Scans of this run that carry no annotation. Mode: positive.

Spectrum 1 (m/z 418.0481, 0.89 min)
320.0718/1.00; 142.9482/0.20; 135.0030/0.19

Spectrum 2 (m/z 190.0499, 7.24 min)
190.0497/0.49; 186.9360/0.06; 184.9564/0.29; 166.9878/0.04; 166.9453/0.16; 166.0220/0.05; 162.0549/1.00; 144.1016/0.04

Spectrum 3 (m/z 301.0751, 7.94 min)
301.0751/1.00; 283.1068/0.18; 281.8403/0.09; 236.9502/0.12; 184.0001/0.08; 171.0563/0.10; 142.0506/0.11; 116.0710/0.13; 98.0607/0.31; 86.0970/0.11
84.0813/0.15; 70.0659/0.21

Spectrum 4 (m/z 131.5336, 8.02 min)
125.9612/0.20; 116.9724/0.06; 115.9644/0.26; 113.9640/0.04; 107.9508/0.11; 97.0100/0.54; 90.9482/0.08; 89.9404/0.04; 88.0048/1.00; 86.0970/0.31
72.9378/0.11; 71.9300/0.12

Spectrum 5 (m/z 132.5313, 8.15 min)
118.9678/0.07; 117.9599/0.28; 112.0184/0.05; 107.0131/0.05; 105.0701/0.04; 101.0112/0.06; 98.0077/0.71; 97.0100/0.08; 91.0546/0.04; 90.9482/0.06
89.0025/1.00; 88.0047/0.12; 86.0970/0.53; 72.9378/0.07

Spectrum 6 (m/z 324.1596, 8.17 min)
324.1582/0.79; 316.1345/0.05; 265.0861/0.94; 237.0916/0.05; 221.0962/1.00; 220.0885/0.43; 214.7799/0.04; 193.1013/0.45; 178.0779/0.33; 165.0708/0.05
131.0506/0.05; 105.0337/0.19; 91.0551/0.06; 86.0968/0.06; 78.9993/0.04

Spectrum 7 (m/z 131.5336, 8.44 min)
125.9611/0.11; 116.9725/0.06; 115.9644/0.26; 111.0206/0.04; 107.9507/0.05; 97.0100/0.57; 90.9482/0.04; 88.0048/1.00; 86.0970/0.26; 72.9378/0.05
71.9300/0.06

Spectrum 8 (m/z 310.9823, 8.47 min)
267.1341/0.11; 231.0257/0.15; 213.0151/0.16; 197.9917/0.06; 189.0152/1.00; 156.0352/0.18; 142.0197/0.05; 141.0117/0.10

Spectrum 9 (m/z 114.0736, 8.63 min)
114.0736/0.05; 108.9586/0.05; 91.0579/1.00; 90.9482/0.12; 73.0475/0.25; 72.9378/0.19; 71.0298/0.13

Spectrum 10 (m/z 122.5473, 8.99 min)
88.0237/0.28; 79.0185/1.00; 70.0133/0.24

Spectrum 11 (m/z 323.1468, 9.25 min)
323.1461/1.00; 300.7415/0.15; 275.2887/0.04; 265.1034/0.12; 243.8800/0.04; 235.1303/0.09; 231.0284/0.08; 169.0474/0.07; 121.1014/0.06; 119.0859/0.04
115.0393/0.06; 109.1023/0.05; 107.0860/0.05; 86.0971/0.07; 81.0706/0.07; 79.0548/0.06

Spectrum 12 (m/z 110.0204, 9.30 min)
96.0098/0.08; 90.9482/0.05; 87.0046/1.00; 77.9993/0.10; 72.9378/0.05

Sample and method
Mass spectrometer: Q Exactive
Study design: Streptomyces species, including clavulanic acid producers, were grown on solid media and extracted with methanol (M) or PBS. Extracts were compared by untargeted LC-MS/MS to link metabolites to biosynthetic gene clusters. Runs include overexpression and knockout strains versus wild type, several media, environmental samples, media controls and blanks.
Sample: run type: blank
Dataset: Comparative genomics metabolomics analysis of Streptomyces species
